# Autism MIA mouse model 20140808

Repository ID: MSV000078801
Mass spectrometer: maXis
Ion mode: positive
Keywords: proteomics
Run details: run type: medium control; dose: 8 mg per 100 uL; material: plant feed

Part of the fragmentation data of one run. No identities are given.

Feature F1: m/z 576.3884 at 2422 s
m/z | intensità
127.1152 | 11.0
188.0325 | 10.4
188.0570 | 12.8
190.0918 | 16.6
219.1651 | 11.2
235.0914 | 15.2
256.2699 | 10.7
265.0521 | 10.4
266.0634 | 15.5
308.7312 | 11.8
309.1017 | 11.5
317.2428 | 11.5
342.1390 | 12.0
347.1758 | 12.3
349.1424 | 11.5
427.8008 | 15.8
472.3324 | 10.7
527.3758 | 15.2
537.3985 | 10.4
539.4984 | 11.0
573.3962 | 21.1
573.4088 | 19.8
573.4923 | 12.3
573.5257 | 15.5
573.8448 | 17.4
574.3950 | 32.3
574.4424 | 11.0
576.3824 | 100.0

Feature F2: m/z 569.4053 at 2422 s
m/z | intensità
151.1076 | 17.9
173.0774 | 16.1
173.1192 | 20.1
218.1152 | 17.9
226.9476 | 15.6
232.1001 | 18.3
298.3086 | 19.6
316.2623 | 24.1
321.2585 | 15.6
337.2340 | 19.2
362.9298 | 15.6
366.2340 | 16.1
397.2304 | 16.1
435.2294 | 18.3
456.9672 | 20.5
458.1882 | 16.1
463.2943 | 18.3
500.3577 | 16.5
501.3372 | 15.6
502.3841 | 16.1
522.3953 | 16.1
533.3074 | 19.2
560.1156 | 16.1
566.3937 | 18.3
566.5120 | 20.1
567.2791 | 17.4
567.4924 | 19.2
569.3987 | 100.0

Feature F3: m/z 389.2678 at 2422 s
m/z | intensità
151.0465 | 14.9
155.0795 | 4.6
166.0999 | 20.5
174.1282 | 28.2
196.0444 | 9.2
273.8572 | 5.1
289.0143 | 14.4
302.1754 | 21.5
321.2479 | 21.0
325.2099 | 9.2
327.2304 | 100.0
328.2327 | 73.8
328.2910 | 10.3
329.2394 | 36.9
333.1523 | 15.4
347.1570 | 12.3
363.3279 | 23.6
371.1874 | 14.4
387.0763 | 26.1
387.1350 | 27.2
387.1702 | 17.9
387.2416 | 23.6
387.2838 | 24.6

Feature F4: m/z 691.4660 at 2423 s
m/z | intensità
133.0904 | 56.8
174.9137 | 56.8
189.1221 | 78.4
214.1518 | 94.6
232.1424 | 63.5
289.9480 | 85.1
307.2660 | 100.0
324.2061 | 59.4
340.1660 | 74.3
344.2421 | 68.9
347.1826 | 63.5
363.2481 | 62.2
366.2223 | 70.3
377.2315 | 60.8
387.2639 | 73.0
393.2952 | 58.1
397.9198 | 58.1
413.2645 | 59.4
493.3438 | 74.3
516.2895 | 58.1
529.4053 | 86.5
643.7623 | 74.3
670.4567 | 68.9
688.1019 | 60.8
688.4745 | 74.3
688.6133 | 77.0
689.3807 | 95.9
689.5031 | 83.8

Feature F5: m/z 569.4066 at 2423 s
m/z | intensità
115.0829 | 24.8
158.9573 | 18.6
166.0562 | 20.0
186.1199 | 27.1
196.9756 | 18.1
226.9474 | 19.0
235.1613 | 20.0
272.1087 | 23.3
291.1550 | 16.7
297.0867 | 19.0
300.2352 | 19.0
345.2730 | 17.6
362.9235 | 17.1
430.9079 | 18.1
435.2000 | 17.6
446.2901 | 23.8
492.1341 | 19.0
498.8814 | 19.5
501.3314 | 50.5
502.3480 | 20.5
503.2846 | 17.1
504.2221 | 22.9
504.2533 | 17.1
505.3258 | 25.7
533.3162 | 17.1
566.3781 | 18.1
567.4672 | 17.6
569.4028 | 100.0

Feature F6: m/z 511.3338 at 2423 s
m/z | intensità
125.0983 | 12.5
137.0616 | 13.6
146.1153 | 12.7
179.9153 | 14.7
181.0162 | 14.7
188.1115 | 12.7
201.1201 | 14.2
202.1220 | 100.0
203.1315 | 12.7
216.1405 | 17.3
217.1446 | 14.7
218.1502 | 21.8
219.1532 | 13.9
232.1343 | 21.8
241.1434 | 12.5
252.9691 | 15.0
273.1662 | 17.8
326.2506 | 14.7
341.1939 | 15.3
441.3542 | 13.3
494.3176 | 15.9
495.2983 | 14.2
496.3404 | 15.6
507.4339 | 15.6
508.3381 | 16.4
509.3150 | 27.8
509.5732 | 13.6
511.3282 | 32.9

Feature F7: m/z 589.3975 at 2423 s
m/z | intensità
109.0989 | 12.3
202.1266 | 10.6
221.0742 | 9.5
274.9277 | 10.3
334.2456 | 8.8
337.1683 | 10.8
337.2340 | 10.1
340.8927 | 12.3
351.1631 | 13.6
352.7302 | 8.8
383.1728 | 9.0
411.3583 | 10.1
451.2662 | 10.1
453.1695 | 13.1
460.3319 | 11.1
479.7134 | 11.6
522.4371 | 9.5
523.3272 | 9.3
554.3675 | 9.0
554.8737 | 27.6
555.3804 | 14.1
564.3502 | 12.6
584.4849 | 15.3
586.3954 | 11.3
587.4157 | 17.3
587.4584 | 17.3
587.5391 | 19.8
589.3904 | 100.0

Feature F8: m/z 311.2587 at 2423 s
m/z | intensità
126.9246 | 48.2
181.0831 | 24.5
200.1031 | 18.7
227.1212 | 30.2
257.2513 | 38.1
261.2255 | 35.3
263.2320 | 22.3
279.2350 | 13.0
282.1373 | 26.6
282.1808 | 14.4
286.0327 | 28.8
309.1296 | 100.0
309.1680 | 26.6
309.2478 | 31.7
311.2543 | 22.3

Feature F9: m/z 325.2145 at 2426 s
m/z | intensità
79.9199 | 8.4
100.9552 | 7.5
121.0691 | 6.9
128.8634 | 6.7
148.9781 | 6.7
150.0872 | 7.0
172.1078 | 7.2
185.1010 | 7.6
187.1138 | 8.2
202.1246 | 19.7
213.1035 | 7.9
213.1458 | 8.1
214.1286 | 7.8
215.1262 | 7.0
217.1485 | 14.0
227.1301 | 8.4
228.1376 | 6.9
240.1406 | 8.4
242.1519 | 21.0
256.1666 | 10.1
267.1283 | 7.3
285.2796 | 7.2
286.7900 | 9.6
310.2249 | 9.6
323.2148 | 6.9
323.2512 | 12.6
323.3042 | 10.2
325.2115 | 100.0

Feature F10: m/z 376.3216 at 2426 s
m/z | intensità
68.9831 | 75.4
109.0760 | 91.2
141.0793 | 57.9
142.9352 | 50.9
168.9728 | 54.4
218.8411 | 47.4
248.1083 | 64.9
263.2029 | 68.4
274.0643 | 68.4
296.0864 | 100.0
314.0234 | 57.9
337.0404 | 56.1
337.2303 | 57.9
342.1902 | 52.6
351.9424 | 89.5
359.3465 | 68.4
361.9603 | 70.1
373.2975 | 64.9
373.9780 | 40.3
374.1550 | 57.9
374.2281 | 42.1
374.3195 | 77.2

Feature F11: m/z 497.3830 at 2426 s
m/z | intensità
121.0100 | 11.2
137.0117 | 10.4
138.0623 | 15.1
153.0031 | 12.0
161.1035 | 11.4
188.1087 | 19.7
189.1111 | 10.4
198.1133 | 9.9
204.0784 | 13.5
220.0993 | 10.1
240.1375 | 13.2
403.2379 | 11.7
407.4666 | 13.0
411.3461 | 10.4
425.8855 | 13.0
429.3197 | 14.8
433.2949 | 15.6
453.3006 | 10.7
457.4090 | 12.2
461.3266 | 11.2
475.3939 | 24.4
479.2865 | 14.3
480.3887 | 10.4
495.1167 | 10.7
495.2704 | 18.2
495.3045 | 22.6
495.3349 | 17.4
497.3818 | 100.0

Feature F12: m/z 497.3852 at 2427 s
m/z | intensità
107.0909 | 6.8
109.0261 | 8.7
114.0737 | 6.7
138.0026 | 5.3
153.0008 | 4.9
162.9135 | 7.1
202.1226 | 7.4
214.1267 | 7.5
218.9500 | 6.6
221.1095 | 6.8
244.1392 | 5.7
247.1192 | 5.0
354.2183 | 6.3
359.2257 | 5.0
364.1506 | 5.2
375.2714 | 5.3
396.2589 | 7.1
422.2932 | 5.4
429.2963 | 5.9
433.3098 | 8.0
455.1274 | 5.4
458.3862 | 8.5
476.4023 | 7.7
479.3405 | 5.4
479.3734 | 6.7
495.0780 | 6.3
495.3426 | 7.8
497.3804 | 100.0

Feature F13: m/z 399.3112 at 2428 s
m/z | intensità
140.1406 | 10.7
140.9565 | 8.1
141.0935 | 7.9
144.0764 | 3.4
157.0846 | 12.4
175.0820 | 13.8
181.9753 | 19.1
202.0971 | 12.1
230.0982 | 9.0
264.2720 | 14.1
264.2946 | 10.7
266.9722 | 6.7
293.9785 | 9.3
300.2798 | 9.6
309.9062 | 16.6
325.1700 | 10.4
327.1815 | 5.3
340.7310 | 3.9
366.1726 | 9.0
379.3202 | 26.7
381.8267 | 9.6
395.2618 | 5.3
396.4450 | 11.0
397.1819 | 12.1
397.2377 | 28.7
397.2685 | 8.4
397.2933 | 24.4
399.3058 | 100.0

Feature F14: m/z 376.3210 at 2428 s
m/z | intensità
95.0838 | 12.4
136.0667 | 13.1
150.0896 | 17.5
172.9856 | 14.1
193.0951 | 12.4
202.0886 | 13.1
204.9857 | 15.8
247.0786 | 10.0
247.2068 | 9.3
277.1515 | 16.1
289.1660 | 8.9
296.8500 | 14.1
303.2269 | 8.2
317.1645 | 10.7
320.2144 | 13.7
335.1588 | 19.2
347.1231 | 14.8
359.3087 | 13.4
372.9517 | 5.8
373.2782 | 8.2
373.3167 | 7.2
374.1260 | 3.4
374.2600 | 13.7
376.3196 | 100.0

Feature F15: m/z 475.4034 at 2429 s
m/z | intensità
121.0151 | 45.7
122.0185 | 16.3
124.0105 | 16.7
137.0090 | 38.8
137.0336 | 19.6
138.0226 | 17.7
153.0031 | 54.0
154.0121 | 21.4
155.0199 | 31.5
171.0119 | 15.6
177.1064 | 18.1
189.0209 | 19.6
197.0648 | 17.0
232.0332 | 15.9
239.1153 | 16.3
265.0810 | 18.1
307.2823 | 21.0
373.2936 | 15.9
399.2141 | 16.3
403.3234 | 17.7
405.2911 | 16.7
431.2876 | 15.6
432.3498 | 15.6
457.3914 | 44.6
458.8039 | 15.9
473.2934 | 26.1
473.3423 | 41.3
475.3968 | 100.0

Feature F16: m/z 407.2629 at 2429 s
m/z | intensità
106.0766 | 20.4
144.0812 | 12.8
153.0008 | 23.0
192.0987 | 15.7
193.0813 | 18.3
235.1612 | 18.7
326.3834 | 12.8
343.2542 | 17.4
359.2559 | 14.9
361.2340 | 18.3
364.3481 | 11.5
368.1812 | 15.7
370.9609 | 6.0
382.2512 | 12.3
391.3175 | 14.9
391.4041 | 3.8
393.3227 | 13.6
404.2997 | 16.6
405.1665 | 14.5
405.1798 | 4.7
405.2125 | 19.6
405.2987 | 75.7
405.3654 | 13.2
407.2613 | 100.0

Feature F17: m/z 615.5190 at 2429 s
m/z | intensità
146.9869 | 26.9
149.0898 | 17.8
151.0732 | 25.4
161.0378 | 24.4
213.1035 | 25.4
231.0557 | 29.4
305.1383 | 20.8
305.2113 | 19.3
311.1399 | 24.4
313.2731 | 19.8
316.1134 | 20.3
335.1707 | 26.4
335.3008 | 22.8
337.2302 | 21.8
353.1672 | 17.8
360.2179 | 18.3
365.1876 | 20.3
412.3511 | 21.3
438.2923 | 22.3
474.3180 | 27.4
535.5367 | 19.8
544.3455 | 21.8
549.3314 | 20.3
552.3376 | 19.8
611.9338 | 24.4
613.4009 | 100.0
613.5513 | 18.8
615.5145 | 99.0

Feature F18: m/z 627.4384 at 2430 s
m/z | intensità
325.2122 | 100.0
326.2183 | 24.3
347.2420 | 8.6
349.2033 | 6.5
361.2125 | 10.7
381.1277 | 6.1
387.2209 | 6.3
388.1921 | 8.9
435.9223 | 7.8
440.9365 | 6.7
451.2070 | 9.6
452.2199 | 7.4
493.2542 | 7.9
494.2654 | 8.9
495.2665 | 20.6
497.1726 | 6.1
497.3544 | 7.4
521.2526 | 6.4
523.2636 | 6.1
537.2372 | 8.8
538.2527 | 10.2
539.2533 | 7.6
546.4965 | 6.7
547.2339 | 9.2
565.2522 | 7.2
566.2442 | 15.0
625.2633 | 48.4
627.4337 | 51.5

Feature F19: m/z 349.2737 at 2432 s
m/z | intensità
136.0530 | 33.9
345.3214 | 24.4
349.2719 | 100.0

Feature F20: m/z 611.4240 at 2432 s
m/z | intensità
166.0641 | 51.3
215.1352 | 51.3
239.1003 | 44.9
285.1221 | 34.6
295.2660 | 37.2
299.0614 | 34.6
315.2057 | 43.6
325.2279 | 38.5
326.2105 | 62.8
327.2180 | 42.3
328.2262 | 57.7
371.0917 | 25.6
414.0902 | 26.9
476.2092 | 35.9
504.2473 | 38.5
548.2513 | 28.2
552.5909 | 38.5
562.7737 | 47.4
567.1041 | 43.6
569.4510 | 46.2
571.2180 | 44.9
597.4044 | 41.0
608.1570 | 51.3
608.3925 | 44.9
609.2471 | 38.5
609.2942 | 48.7
609.3812 | 100.0
609.4772 | 39.7

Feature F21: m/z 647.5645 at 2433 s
m/z | intensità
145.1004 | 21.0
196.1032 | 17.7
209.1160 | 19.4
239.2390 | 25.3
264.2697 | 26.9
288.1294 | 17.2
309.1441 | 18.8
341.3085 | 19.4
365.1391 | 22.6
367.1430 | 30.1
371.1687 | 53.8
371.2568 | 18.8
371.2990 | 26.3
451.2037 | 28.5
507.2646 | 21.0
535.4368 | 17.2
552.2034 | 22.6
574.5367 | 25.3
630.6148 | 17.7
631.4692 | 21.0
631.6342 | 24.7
644.4199 | 18.8
644.4804 | 16.7
644.6370 | 22.6
645.2380 | 24.7
645.4273 | 34.4
645.5311 | 18.3
647.5595 | 100.0

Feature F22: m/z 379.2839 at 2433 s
m/z | intensità
126.0547 | 26.0
156.1441 | 40.5
376.3250 | 36.6
377.2625 | 39.7
377.3327 | 31.3
379.2846 | 100.0

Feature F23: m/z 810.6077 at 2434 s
m/z | intensità
146.9852 | 26.4
147.9895 | 21.2
184.0719 | 100.0
301.0253 | 17.6
325.1813 | 22.8
349.2318 | 23.3
392.2039 | 16.6
469.3332 | 19.7
516.3805 | 18.1
571.4130 | 22.3
573.3164 | 21.8
605.5848 | 19.7
624.5852 | 19.2
625.5151 | 17.1
626.5745 | 20.2
626.6398 | 22.8
627.5961 | 28.0
630.4844 | 18.1
690.7557 | 16.1
698.9608 | 21.2
750.5649 | 17.1
751.5406 | 15.5
768.3511 | 15.5
781.0004 | 16.1
806.5974 | 17.6
806.6426 | 16.6
807.5371 | 18.7
810.6030 | 35.2

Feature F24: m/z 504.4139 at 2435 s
m/z | intensità
116.0667 | 16.3
137.0618 | 100.0
151.0857 | 32.6
337.1176 | 24.5
389.3441 | 37.4
390.3465 | 22.4
406.2796 | 19.7
439.1471 | 30.6
467.3489 | 21.8
484.3559 | 21.8
501.3283 | 25.2
502.3620 | 29.2

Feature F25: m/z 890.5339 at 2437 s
m/z | intensità
46.0003 | 13.3
359.2564 | 18.5
367.1443 | 22.5
503.2226 | 15.6
513.2350 | 17.3
514.2448 | 12.1
705.4473 | 16.8
706.4474 | 12.1
707.2089 | 18.5
707.4803 | 28.3
708.4576 | 24.9
708.4690 | 20.2
708.5117 | 22.0
709.5328 | 18.5
712.8903 | 19.1
713.5703 | 16.8
815.7230 | 16.2
819.4879 | 12.7
823.3585 | 13.3
824.6660 | 12.1
831.4528 | 30.6
835.3986 | 17.9
835.6631 | 12.7
887.6536 | 13.3
888.4241 | 19.1
888.5071 | 42.8
888.7443 | 15.6
890.5261 | 100.0

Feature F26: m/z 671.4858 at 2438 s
m/z | intensità
173.0931 | 19.2
211.2062 | 21.6
326.2401 | 29.6
338.2212 | 21.6
371.1764 | 32.0
389.1938 | 22.4
391.2983 | 22.4
393.2996 | 20.8
394.2626 | 24.0
471.3734 | 24.8
481.3794 | 45.6
544.3834 | 28.0
561.3309 | 20.0
569.4368 | 26.4
597.4967 | 22.4
600.3198 | 29.6
605.5748 | 43.2
623.4362 | 30.4
651.4869 | 41.6
652.4721 | 30.4
662.1556 | 20.8
667.5867 | 48.0
668.4297 | 28.0
668.4782 | 25.6
668.5666 | 23.2
669.4446 | 49.6
669.4738 | 41.6
671.4799 | 100.0

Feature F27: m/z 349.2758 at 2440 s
m/z | intensità
180.1533 | 36.4
197.1100 | 24.3
273.1241 | 30.7
324.2462 | 22.1
326.2334 | 21.4
347.1389 | 22.1
347.2538 | 16.4
347.2886 | 40.7
349.2742 | 100.0

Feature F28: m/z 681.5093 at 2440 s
m/z | intensità
117.0675 | 8.4
176.8106 | 7.6
294.7846 | 11.9
317.2079 | 7.0
323.1584 | 8.2
325.0812 | 6.8
325.2130 | 100.0
326.2169 | 48.0
327.1789 | 7.8
327.2149 | 16.3
353.2542 | 7.0
355.1970 | 6.6
380.2865 | 8.0
398.2739 | 14.8
399.2937 | 8.4
404.1901 | 8.8
432.3055 | 7.8
455.3664 | 7.0
475.1383 | 8.9
510.1807 | 9.7
619.1103 | 8.4
637.3758 | 8.4
678.4429 | 18.1
679.3696 | 6.6
679.4109 | 12.3
679.4445 | 9.7
679.4913 | 14.6
679.5624 | 7.8

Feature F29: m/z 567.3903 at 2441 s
m/z | intensità
97.0608 | 9.1
122.0892 | 7.8
207.0332 | 9.9
280.2702 | 14.2
282.2678 | 11.1
283.2855 | 21.8
285.1729 | 11.4
285.2367 | 13.2
288.1396 | 6.3
299.3130 | 9.9
353.2467 | 6.1
357.1489 | 10.6
372.3346 | 6.6
498.3762 | 8.9
499.3611 | 9.4
500.1983 | 4.3
513.4294 | 5.3
514.3312 | 9.9
559.9141 | 6.3
563.0954 | 3.8
564.4318 | 11.6
564.4980 | 7.8
565.2307 | 14.4
565.3606 | 10.1
565.4009 | 6.3
567.3866 | 100.0

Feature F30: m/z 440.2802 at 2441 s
m/z | intensità
144.0792 | 38.1
150.1168 | 27.8
157.0355 | 36.5
164.1068 | 18.2
176.0207 | 14.3
200.1092 | 35.7
230.1261 | 31.0
255.0206 | 9.5
256.7641 | 24.6
258.3185 | 18.2
369.2362 | 31.0
371.1588 | 35.7
373.1871 | 18.2
401.2843 | 27.8
425.2875 | 20.6
436.4217 | 11.9
437.1949 | 38.9
437.2724 | 41.3
438.2435 | 19.8
438.3435 | 15.1
438.6725 | 23.0
440.2777 | 100.0
